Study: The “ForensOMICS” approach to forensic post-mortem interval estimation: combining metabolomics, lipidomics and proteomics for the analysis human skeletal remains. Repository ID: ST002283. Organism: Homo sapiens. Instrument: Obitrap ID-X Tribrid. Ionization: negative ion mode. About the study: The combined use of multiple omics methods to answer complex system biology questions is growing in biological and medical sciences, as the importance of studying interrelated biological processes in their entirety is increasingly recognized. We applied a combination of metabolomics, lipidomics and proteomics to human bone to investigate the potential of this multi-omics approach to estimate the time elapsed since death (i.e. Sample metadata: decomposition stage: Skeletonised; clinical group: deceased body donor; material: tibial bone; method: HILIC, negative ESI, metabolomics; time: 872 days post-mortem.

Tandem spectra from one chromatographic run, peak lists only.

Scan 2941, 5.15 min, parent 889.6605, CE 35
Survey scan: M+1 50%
        Mass    rel. int.
=========================
    829.6398         1000
    811.6303          816
    699.5067          300
    685.9814          159
    607.4543          218
    311.2213          276
    304.9176          140
    295.2262          161
    281.2476          207
    168.0421          626

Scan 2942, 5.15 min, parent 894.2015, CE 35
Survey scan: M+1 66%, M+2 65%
        Mass    rel. int.
=========================
    690.4620          865
    652.9717          880
    544.3152          787
    525.0176          873
    520.2233          882
    465.0625         1000
    414.1826          772
    386.2525          931
    369.8592          729
    328.8761          889
    320.6979          801
    237.8260          735
    197.8765          637
    149.0805          593
    106.0536          537
    103.8800          495

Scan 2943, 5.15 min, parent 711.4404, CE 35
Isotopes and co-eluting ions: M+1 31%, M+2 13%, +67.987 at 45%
        Mass    rel. int.
=========================
    643.4561          817
    561.7336          219
    529.7438          222
    358.3746          234
    281.2496          588
    240.8866          221
    112.9857         1000
     95.0692          200

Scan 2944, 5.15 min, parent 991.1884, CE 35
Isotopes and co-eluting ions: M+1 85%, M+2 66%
        Mass    rel. int.
=========================
    926.3218          380
    662.4318          406
    486.1575          396
    212.2296          350
    181.0919          294
    158.9746          714
    145.1188          303
    129.1311          247
    115.9199          706
    107.9387          222
    104.0630          210
    100.9329         1000
     98.0345          197

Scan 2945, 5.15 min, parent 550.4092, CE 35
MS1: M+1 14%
        Mass    rel. int.
=========================
    335.2575          480
    312.2509          491
    311.2226          592
    281.2473         1000
    255.2316          750
    254.8484          466
    179.1582          460
     88.1237          441

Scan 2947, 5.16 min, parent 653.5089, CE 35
        Mass    rel. int.
=========================
    653.5098         1000
    623.2775          591
    571.6234          669
    523.7948          672
    502.5044          598
    466.2975          626
    411.2828          557
    321.9052          642
    241.2142          523
     88.9423          542

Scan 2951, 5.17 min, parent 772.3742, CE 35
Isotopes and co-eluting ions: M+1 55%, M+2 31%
        Mass    rel. int.
=========================
    735.9400          235
    726.4770          763
    700.9231          255
    594.3811          954
    462.2854          650
    263.7279          244
    196.0806          207
    182.1338          193
    158.9745         1000
    152.0269          187
    115.9204          322
    100.9330          645
     87.9329          104

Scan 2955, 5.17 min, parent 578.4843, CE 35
        Mass    rel. int.
=========================
    578.4837          451
    544.9375           69
    532.4446           60
    384.7411           60
    296.2299         1000
    295.2261          838
    282.2507          562
    281.2475          455
    164.9678           59
    122.9544           62
     75.8731           68

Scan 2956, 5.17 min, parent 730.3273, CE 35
        Mass    rel. int.
=========================
    684.4365         1000
    594.3856          668
    552.3373          923
    462.2888          868
    295.8799          176
    158.9757          579
    150.1031          166
    130.8341          192
    115.9208          330
    100.9337          496

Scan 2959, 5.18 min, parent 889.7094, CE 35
        Mass    rel. int.
=========================
    889.7093          597
    829.6404         1000
    811.6290          818
    735.4686           72
    699.5045          362
    607.4570          207
    565.0095           71
    506.3529           75
    411.1405           81
    311.2208          141
    295.2258          148
    281.2465          156
    238.9698           85
    168.0419          329
    163.1171           60
    152.9408           58
    146.0594           59
     96.8712           45

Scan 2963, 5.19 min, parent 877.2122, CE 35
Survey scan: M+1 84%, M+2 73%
        Mass    rel. int.
=========================
    873.4755           56
    833.5655           60
    344.3013           54
    313.0785           88
    242.0574           58
    241.0552          136
    240.0588          161
    239.0586          338
    226.0249           86
    225.0240          279
    224.0275          269
    223.0271         1000
    167.0367           82
    166.0395           70
    165.0398          484
    149.0086          183
     93.0008           69
     91.0214          356

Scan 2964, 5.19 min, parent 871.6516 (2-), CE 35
        Mass    rel. int.
=========================
   1402.2716           51
   1185.3373           52
    811.6297         1000
    604.0826           46
    312.6412           42
    302.5752           49
    258.4832           44
    237.8168           44
    173.4040          608
    168.0422           70

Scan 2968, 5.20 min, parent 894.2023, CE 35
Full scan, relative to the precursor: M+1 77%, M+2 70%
        Mass    rel. int.
=========================
    682.6859         1000
    573.1639          900
    324.6868          958
    233.1103          838
    217.8507          938
    216.8091          839
    162.2027          840
    129.1612          705
    128.1202          573
    126.9234          583
    125.8463          647
    114.9113          563
    109.1407          670
    102.0065          559

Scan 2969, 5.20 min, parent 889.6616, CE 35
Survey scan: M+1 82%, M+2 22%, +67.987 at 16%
        Mass    rel. int.
=========================
    829.6403         1000
    811.6307          699
    699.5071          385
    607.4568          182
    554.2042           88
    374.6995           89
    311.2217          255
    295.2255          126
    293.2121          119
    281.2467          228
    240.8091           79
    171.1016          104
    169.8670           76
    168.0423          367
    140.9828           75

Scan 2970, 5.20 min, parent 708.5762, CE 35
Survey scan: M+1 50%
        Mass    rel. int.
=========================
    607.2766          555
    591.3723          484
    591.3195          522
    444.1139          613
    281.2483         1000
    216.9308          453
    162.1123          550
    151.8120          452

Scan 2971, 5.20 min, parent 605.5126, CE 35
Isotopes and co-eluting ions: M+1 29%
        Mass    rel. int.
=========================
    605.5129         1000
    323.2575          334
    307.2631          251
    297.2418          250
    281.2473          799
    227.7970          112
    174.8663           91
    158.9747          397
    115.9202          207
    100.9330          561

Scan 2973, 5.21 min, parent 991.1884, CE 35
        Mass    rel. int.
=========================
    730.3750          241
    581.4535          329
    533.8263          269
    396.4484          253
    314.0502          242
    272.7682          240
    158.9745         1000
    140.9449          218
    115.9201          418
    103.9667          135
    100.9329          680

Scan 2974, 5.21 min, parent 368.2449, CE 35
        Mass    rel. int.
=========================
    344.0245          107
    324.0917         1000
    296.0969          536
    268.0656          229
    254.0514          130
    251.9975          157
    224.0761          624
    208.8257           99
    199.0446          353
    181.0334          145
    122.1288           92

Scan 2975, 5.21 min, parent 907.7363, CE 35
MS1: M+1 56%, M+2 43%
        Mass    rel. int.
=========================
    575.4657          873
    506.8726          187
    404.0486          188
    311.2213          421
    293.2095          310
    281.2469         1000
    259.9723          193
    217.0764          184
    175.9135          173
    174.0741          168
    139.1623          141
    136.0420          151
    130.9210          145
    127.1315          166

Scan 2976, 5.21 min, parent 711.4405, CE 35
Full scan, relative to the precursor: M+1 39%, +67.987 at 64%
        Mass    rel. int.
=========================
    643.4561          611
    631.3705          256
    627.1112          228
    561.3548          228
    392.9035          223
    387.1674          256
    345.8782          226
    333.2038          213
    281.2483          384
    173.1734          223
    158.8607          213
    112.9857         1000
    109.1471          234

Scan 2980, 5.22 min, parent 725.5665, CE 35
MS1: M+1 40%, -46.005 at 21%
        Mass    rel. int.
=========================
    655.1650          422
    557.6024          422
    446.3782         1000
    233.8366          353

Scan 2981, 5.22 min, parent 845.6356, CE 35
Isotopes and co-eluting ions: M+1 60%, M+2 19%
        Mass    rel. int.
=========================
    785.6147         1000
    696.0262           51
    577.4857           53
    562.6656           47
    298.2485           48
    272.2946           41
    265.2791           42
    199.2438           42
    168.0422          144
    100.9330           59

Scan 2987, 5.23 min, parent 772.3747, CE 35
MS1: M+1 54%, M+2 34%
        Mass    rel. int.
=========================
    726.4781          708
    624.5222          269
    622.8083          231
    594.3827          931
    462.2845          734
    437.9890          254
    423.7726          238
    357.7671          262
    274.2620          237
    158.9745         1000
    115.9202          417
    107.0574          137
    100.9330          853

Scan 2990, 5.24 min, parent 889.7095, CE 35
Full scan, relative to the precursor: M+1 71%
        Mass    rel. int.
=========================
    889.7103         1000
    829.6403          867
    811.6299          531
    699.5056          399
    614.4161          127
    607.4550          266
    605.7764          110
    354.1242          120
    342.0863          105
    311.2214          244
    310.1929          116
    295.2262          210
    281.2469          387
    275.2979          117
    178.9534          109
    176.1682          121
    171.1017          110
    168.0423          271

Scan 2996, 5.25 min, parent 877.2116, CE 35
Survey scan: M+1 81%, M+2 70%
        Mass    rel. int.
=========================
    833.5818          355
    702.8271          229
    290.0026          162
    287.9619          148
    275.9760          156
    240.0594          200
    239.0582          425
    225.0244          298
    224.0275          257
    223.0271         1000
    176.8433          183
    170.9761          153
    165.0396          622
    121.0046          125
     95.8776          103
     92.8805           84
     91.0214          328

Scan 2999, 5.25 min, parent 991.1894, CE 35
        Mass    rel. int.
=========================
    670.1707          953
    661.9861          855
    339.6941          811
    252.1927          738
    234.1112          653
    187.1031          614
    169.1739          705
    158.9749         1000
    145.1305          579
    121.0866          517
    108.8757          433
    100.9329          902
    100.1123          383

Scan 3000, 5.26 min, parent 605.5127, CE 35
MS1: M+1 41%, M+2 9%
        Mass    rel. int.
=========================
    605.5131         1000
    503.9026          114
    341.2685          140
    323.2582          458
    315.2522          134
    309.2783          208
    307.2627          435
    297.2427          296
    295.2270          169
    281.2472          760
    261.7552          104
    246.0049          107
    218.9178          107
    158.9747          459
    135.1138          107
    119.8356          113
    115.9200          384
    100.9330          534

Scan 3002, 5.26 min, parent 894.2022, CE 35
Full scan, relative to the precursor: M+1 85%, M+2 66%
        Mass    rel. int.
=========================
    875.4573          877
    524.5859          859
    447.1870          793
    411.1355          783
    350.2697          989
    281.2237         1000
    259.1575          897
    228.9686          787
    227.9019          700
    193.0280          703
    182.8330          749
    168.9923          838
    158.2055          633
    153.9953          672
    151.8586          792
    147.1736          711
    135.1741          609
    123.8723          540

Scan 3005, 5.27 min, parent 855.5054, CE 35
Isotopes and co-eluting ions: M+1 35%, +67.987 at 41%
        Mass    rel. int.
=========================
    703.4612          373
    537.9088          412
    438.3286          365
    427.1269          371
    411.4384          408
    322.1476          427
    257.0822          367
    253.8840          413
    216.8621          379
    115.8985          217
    115.8940          249
    115.0304          214
    112.9851         1000
     92.9633          183

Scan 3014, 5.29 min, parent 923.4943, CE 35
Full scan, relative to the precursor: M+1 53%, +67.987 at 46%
        Mass    rel. int.
=========================
    667.2781          699
    664.9642          696
    491.5497          612
    415.7015          575
    411.8688          581
    410.1832          561
    196.8193          509
    112.9851         1000
    111.1107          321
     95.0801          295

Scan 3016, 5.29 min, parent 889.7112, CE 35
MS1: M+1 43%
        Mass    rel. int.
=========================
    889.7101         1000
    829.6417          255
    811.6277          184
    607.4524          240
    577.4814          125
    575.5594          103
    571.5758          108
    534.7902           95
    501.4945          131
    311.2208          225
    295.2258          227
    281.2468          505
    256.9537          101
    208.1038           94
    157.1298           80
    129.0525           75

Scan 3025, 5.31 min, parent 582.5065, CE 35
        Mass    rel. int.
=========================
    582.5070         1000
    414.9819          118
    398.1452          107
    380.0235          108
    320.6882           99
    300.2499          156
    299.2490          366
    298.2456          388
    297.2428          209
    285.2686          117
    283.2536          562
    282.2508          542
    281.2471          275
    174.9557          217
    155.9012          105
    108.0165          114

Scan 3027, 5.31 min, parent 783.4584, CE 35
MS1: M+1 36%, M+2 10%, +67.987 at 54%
        Mass    rel. int.
=========================
    679.9761          180
    647.4844         1000
    639.5015          173
    601.4793          382
    579.4968          334
    574.9321          225
    425.6974          196
    368.9668          164
    346.7776          189
    317.0015          153
    297.2420          789
    297.0502          182
    281.2469          718
    280.8535          221
    223.0524          162
    149.8239          126
    112.9850          585

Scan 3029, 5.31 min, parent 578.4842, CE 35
        Mass    rel. int.
=========================
    578.4847          459
    532.4437          547
    438.8534           89
    431.9108           97
    296.2300          645
    295.2264         1000
    285.8086          118
    282.2509          500
    281.2474          388
    280.2345          328
    279.2320          335
    254.2195          124
    253.2155          125
    242.1564           99
    119.0448           86
     76.9417           91

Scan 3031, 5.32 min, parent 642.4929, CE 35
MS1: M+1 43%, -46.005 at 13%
        Mass    rel. int.
=========================
    596.3708         1000
    506.3205          935
    464.2751          612
    463.2739          273
    253.7138          213
    122.0337          211
    121.0163          228
     80.0239          210

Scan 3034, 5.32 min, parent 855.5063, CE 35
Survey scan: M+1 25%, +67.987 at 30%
        Mass    rel. int.
=========================
    659.5084          780
    623.9968          421
    247.0768          316
    227.8764          280
    149.1919          273
    127.1610          234
    114.0557          220
    112.9849         1000

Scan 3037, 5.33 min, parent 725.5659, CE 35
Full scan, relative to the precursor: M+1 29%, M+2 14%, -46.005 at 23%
        Mass    rel. int.
=========================
    627.5833          157
    579.7479          164
    552.6732          172
    481.7129          159
    446.3776         1000
    441.7797          160
    316.9583          165
    316.3852          169
    278.8661          148
    269.2068          177
    256.2011          145
    213.8625          156
    190.8245          190
    175.8003          197
    130.8805          146
     88.0651          138

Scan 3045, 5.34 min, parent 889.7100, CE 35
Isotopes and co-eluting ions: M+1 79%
        Mass    rel. int.
=========================
    889.7093         1000
    713.9865          109
    607.4556          205
    593.4766          113
    581.7012          109
    311.2207          382
    295.2267          124
    281.2470          394
    231.2620           99
    180.2236           86
    142.1468           88

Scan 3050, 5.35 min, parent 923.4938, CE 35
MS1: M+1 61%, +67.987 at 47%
        Mass    rel. int.
=========================
    905.3059          993
    787.5229          925
    530.2217         1000
    134.9636          564
    121.0364          677
    118.8526          552
    112.9849          624
    109.1224          493

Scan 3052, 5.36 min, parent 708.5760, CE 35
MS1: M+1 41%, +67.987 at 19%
        Mass    rel. int.
=========================
    371.2001          242
    281.2485         1000
    151.9432          277
     83.9133          230

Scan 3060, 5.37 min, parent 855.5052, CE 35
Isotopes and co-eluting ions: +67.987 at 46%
        Mass    rel. int.
=========================
    778.5610         1000
    722.3788          842
    599.8851          829
    283.3077          763
    128.9119          515
    112.9851          729

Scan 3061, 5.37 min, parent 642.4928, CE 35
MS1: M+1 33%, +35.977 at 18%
        Mass    rel. int.
=========================
    596.3708          730
    506.3218          930
    488.8195          299
    474.0396          240
    464.2741         1000
    418.2282          263
    193.0834          229
    176.0216          265
    128.1685          205

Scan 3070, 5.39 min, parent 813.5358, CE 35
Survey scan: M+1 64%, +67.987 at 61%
        Mass    rel. int.
=========================
    444.4213          586
    382.2809          566
    295.9394          515
    262.8518          540
    244.1896          555
    170.8325          479
    112.9850         1000
    103.9328          395
    102.0129          322
     99.8848          302
     94.8689          273

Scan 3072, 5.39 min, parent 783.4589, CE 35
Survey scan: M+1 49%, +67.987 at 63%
        Mass    rel. int.
=========================
    720.4164          279
    647.4857         1000
    552.9886          213
    352.7275          221
    315.2517          286
    297.2418          635
    281.2469          589
    190.9301          201
    112.9850          376
    100.9796          110
     95.0725          130

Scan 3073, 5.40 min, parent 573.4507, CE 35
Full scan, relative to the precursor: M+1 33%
        Mass    rel. int.
=========================
    474.1355          123
    308.9398          129
    279.2317          999
    211.1329         1000

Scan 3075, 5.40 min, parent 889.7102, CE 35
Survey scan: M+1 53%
        Mass    rel. int.
=========================
    889.7110         1000
    669.2075          126
    607.4550          297
    588.3458          157
    586.3314          126
    558.8456          112
    557.4545          112
    434.4167          131
    311.2209          343
    297.2413          192
    295.2269          188
    281.2464          358
    279.2319          113
    277.2168          116
    231.7840          102
    220.2250          110
    179.8810           97
    168.1129           97

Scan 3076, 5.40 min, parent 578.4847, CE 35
        Mass    rel. int.
=========================
    578.4842          314
    532.4438         1000
    519.4998          125
    296.2297          411
    295.2260          446
    282.2505          448
    281.2475          414
    280.2351          501
    279.2314          455
    278.2189          235
    277.2159          213
    254.2197          431
    253.2159          457
    238.9303          143
    135.1266          132
    133.9933           96
    133.8940          116
    127.0864          102

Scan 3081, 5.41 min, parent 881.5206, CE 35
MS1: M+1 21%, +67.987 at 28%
        Mass    rel. int.
=========================
    685.5193          737
    518.3069          748
    323.9630          671
    310.1398          626
    297.8981          592
    204.2059          620
    146.9276          486
    115.0723          384
    112.9850         1000

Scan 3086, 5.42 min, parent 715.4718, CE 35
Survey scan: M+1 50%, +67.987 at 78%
        Mass    rel. int.
=========================
    704.6659          176
    647.4896         1000
    643.3772          200
    573.8203          199
    456.4416          195
    433.4382          188
    297.2444          810
    281.2492          784
    260.7974          174
    176.0989          171
    171.9344          206
    158.9836          220
    112.9858          641

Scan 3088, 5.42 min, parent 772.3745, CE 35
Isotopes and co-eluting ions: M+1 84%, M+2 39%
        Mass    rel. int.
=========================
    726.4780          659
    704.4120          198
    594.3828         1000
    462.2847          980
    456.8152          214
    370.3255          197
    340.6597          228
    320.3919          187
    320.2492          196
    230.7669          191
    213.9393          171
    177.8321          185
    158.9747          848
    115.9200          414
    115.8997          119
    100.9329          667
     99.1331          106
     98.9032          117

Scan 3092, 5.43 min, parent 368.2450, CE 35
        Mass    rel. int.
=========================
    324.0917         1000
    298.8555           99
    296.0969          551
    276.1117          105
    268.3095          105
    268.0656          191
    266.0153          154
    250.0211           96
    230.1275           99
    224.0864          103
    224.0760          603
    199.0445          349
    183.0500          168
    156.9981          196
    141.9143          108
    122.0852          107
    110.1290          103
     84.9427          107

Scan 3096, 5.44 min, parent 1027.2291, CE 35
        Mass    rel. int.
=========================
    580.5009         1000
    492.8181          715
    281.2470          657
    223.0268          740
    155.2033          555
    152.0863          442
    147.9079          466
    115.1388          384
    113.1044          351
    111.0562          351
    108.0812          366
    105.8725          324

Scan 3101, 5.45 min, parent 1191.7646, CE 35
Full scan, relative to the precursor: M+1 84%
        Mass    rel. int.
=========================
   1160.9895          223
    969.5981          712
    944.3478          227
    915.5945         1000
    835.0491          203
    822.2319          256
    704.7086          226
    287.2822          203
    221.1532          242
    184.8486          158

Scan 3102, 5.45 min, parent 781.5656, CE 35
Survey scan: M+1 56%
        Mass    rel. int.
=========================
    721.5480         1000
    461.3661          325
    446.1024          361
    416.4948          325
    356.2246          334
    281.9113          342
    226.0258          316
    212.0774          353

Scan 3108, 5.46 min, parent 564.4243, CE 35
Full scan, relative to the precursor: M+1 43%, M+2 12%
        Mass    rel. int.
=========================
    531.9965          327
    518.6769          404
    461.3457          457
    432.3473          470
    405.3364          676
    384.4624          350
    281.2471         1000
    270.7538          486
    236.1658          539
    229.0410          346
    115.0718          333
     82.9418          332
     76.8886          335

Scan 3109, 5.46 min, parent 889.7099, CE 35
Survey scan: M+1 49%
        Mass    rel. int.
=========================
    889.7115         1000
    650.1961          127
    607.4541          211
    529.2129          115
    405.0747          101
    311.2218          128
    307.3159          121
    295.2265          198
    293.2114          169
    281.2469          277
    277.2161          109
    265.1813          116
    259.1509           98
    209.2594           84
    203.2206           95
    179.9823           79
    154.1279           77
    153.9832           78

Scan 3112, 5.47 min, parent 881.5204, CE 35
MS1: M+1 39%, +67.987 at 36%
        Mass    rel. int.
=========================
    811.6503          476
    575.3710          455
    521.0798          477
    406.8077          536
    393.1221          528
    210.8349          397
    185.9949          417
    150.1304          383
    119.1409          296
    115.0251          303
    112.9850         1000
     96.0227          243

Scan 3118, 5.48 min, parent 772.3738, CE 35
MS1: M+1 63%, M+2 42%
        Mass    rel. int.
=========================
    726.4797          740
    703.9349          192
    680.5267          198
    594.3812         1000
    589.8486          192
    557.4059          158
    549.8382          160
    489.8122          170
    485.8369          173
    462.2845          923
    397.7408          191
    380.9360          176
    236.2531          171
    200.0166          178
    158.9745          773
    139.0716          111
    115.9202          266
    100.9329          582

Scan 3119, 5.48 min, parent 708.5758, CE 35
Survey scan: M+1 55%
        Mass    rel. int.
=========================
    555.3635          543
    494.9333          525
    414.7872          590
    352.2655          511
    348.6750          497
    281.2485         1000
    178.1776          496
    142.8274          551
     91.9851          445

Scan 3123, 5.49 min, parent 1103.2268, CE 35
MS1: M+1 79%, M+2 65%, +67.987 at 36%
        Mass    rel. int.
=========================
    781.2369          864
    595.2505          815
    579.8652         1000
    458.6548          841
    454.3125          842
    428.1857          791
    381.4607          935
    374.3293          742
    225.0073          858
    149.1592          744
    142.0471          605
    130.8799          535
    126.0704          593
    109.1206          445

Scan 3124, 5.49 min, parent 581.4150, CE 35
        Mass    rel. int.
=========================
    503.1106          274
    301.2151          273
    299.2486          770
    298.2455          842
    297.2420          904
    283.2541          538
    282.2507         1000
    281.2479          467
    279.2324          687
    120.0401          189
    100.0561          166
     89.9145          211
     76.9498          213

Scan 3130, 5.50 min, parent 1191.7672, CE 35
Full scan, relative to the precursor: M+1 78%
        Mass    rel. int.
=========================
    972.2824          426
    915.5950         1000
    834.0331          465
    673.6193          437
    556.0386          415
    253.0495          383
    221.1538          466

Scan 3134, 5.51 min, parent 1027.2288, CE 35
        Mass    rel. int.
=========================
    665.3245          859
    659.6852         1000
    460.1600          786
    322.6776          856
    287.7212          868
    275.2564          770
    177.8264          715
    167.2071          714
    158.9987          661
    119.1237          572

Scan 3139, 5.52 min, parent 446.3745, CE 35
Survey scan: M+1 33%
        Mass    rel. int.
=========================
    446.3746         1000
    418.5101           29
    326.9348           27
    248.8721           30
    186.8979           29
    174.9550           77
    163.0755          174
    112.9848          140
     96.0707           25

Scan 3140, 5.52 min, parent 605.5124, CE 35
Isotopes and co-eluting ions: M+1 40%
        Mass    rel. int.
=========================
    605.5135         1000
    323.2572          280
    309.2785          388
    307.2627          550
    297.2424          495
    295.2266          216
    281.2473          448
    280.2376          124
    158.9746          791
    115.9200          362
    100.9330          660

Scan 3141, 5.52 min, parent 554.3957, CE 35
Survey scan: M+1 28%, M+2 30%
        Mass    rel. int.
=========================
    486.7181          857
    409.1783          962
    228.1653          751
    224.9450         1000
    192.8962          776
    191.9547          916
    147.9080          803
    143.1003          843

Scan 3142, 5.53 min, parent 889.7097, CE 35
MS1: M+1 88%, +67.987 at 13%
        Mass    rel. int.
=========================
    889.7100         1000
    646.4460          149
    634.4443          151
    607.4515          217
    577.4801          187
    567.6274          138
    418.7675          129
    311.2208          223
    295.2264          299
    281.2467          419
    279.2299          158
    184.8871          122
    171.1016          138
    162.0230          121
    146.0078          132
    140.8172          100
    139.9269           99
    124.0576          102

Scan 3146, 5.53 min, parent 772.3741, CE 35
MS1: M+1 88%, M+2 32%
        Mass    rel. int.
=========================
    729.1688          143
    726.4791          406
    663.9592          169
    600.5767          161
    594.3806         1000
    474.8943          148
    462.2835          611
    460.5216          146
    375.2374          143
    359.0862          148
    344.9307          137
    334.8484          136
    169.0776          102
    163.0962          106
    158.9745          752
    130.9924          102
    115.9200          413
    100.9330          541

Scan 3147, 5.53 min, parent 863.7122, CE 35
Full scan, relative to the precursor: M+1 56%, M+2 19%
        Mass    rel. int.
=========================
    768.2985          223
    568.0269          206
    547.5267          233
    531.4385          592
    494.1162          228
    428.2444          239
    353.6501          224
    295.2264          285
    277.2162          493
    253.2158         1000
    189.2363          183
    161.1433          166
    128.0992          139
     93.1021          106

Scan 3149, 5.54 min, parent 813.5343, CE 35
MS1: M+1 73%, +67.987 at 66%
        Mass    rel. int.
=========================
    809.5809          681
    777.7925          792
    617.5703          797
    523.1945          724
    401.2904          692
    245.0597          803
    240.8651          760
    226.8865          742
    197.9003          592
    158.9454          549
    156.0254          599
    130.0463          515
    120.0115          395
    114.9258          477
    112.9851         1000
     92.8896          375

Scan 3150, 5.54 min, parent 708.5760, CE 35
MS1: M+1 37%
        Mass    rel. int.
=========================
    525.4241          378
    511.3831          396
    452.4874          390
    400.7344          390
    289.7356          358
    281.2486         1000
    256.0594          380
    192.0817          310
    172.0556          311
    159.1674          359
    115.9621          333

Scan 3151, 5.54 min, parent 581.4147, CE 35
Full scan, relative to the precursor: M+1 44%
        Mass    rel. int.
=========================
    478.3597          340
    429.2217          375
    387.0203          307
    301.2162          363
    299.6765          324
    299.2481          392
    298.2455          798
    297.2418          644
    283.2535          417
    282.2505         1000
    281.2469          486
    279.2310          991
    278.2959          350
    266.1125          357
    104.0317          343
     85.0335          293

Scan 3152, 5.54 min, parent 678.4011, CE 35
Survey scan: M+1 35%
        Mass    rel. int.
=========================
    524.7513          206
    446.2389          211
    411.2418          198
    380.6801          201
    374.9372          190
    323.7748          185
    284.8267          193
    262.8671          212
    158.9745          852
    118.0408          177
    115.9201          640
    100.9330         1000
     93.9173          171

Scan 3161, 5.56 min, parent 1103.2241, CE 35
        Mass    rel. int.
=========================
    554.3864          878
    406.7887         1000
    224.9932          755
    118.0298          600
    113.9017          531
    109.1184          416
    106.8620          429
    106.1304          494
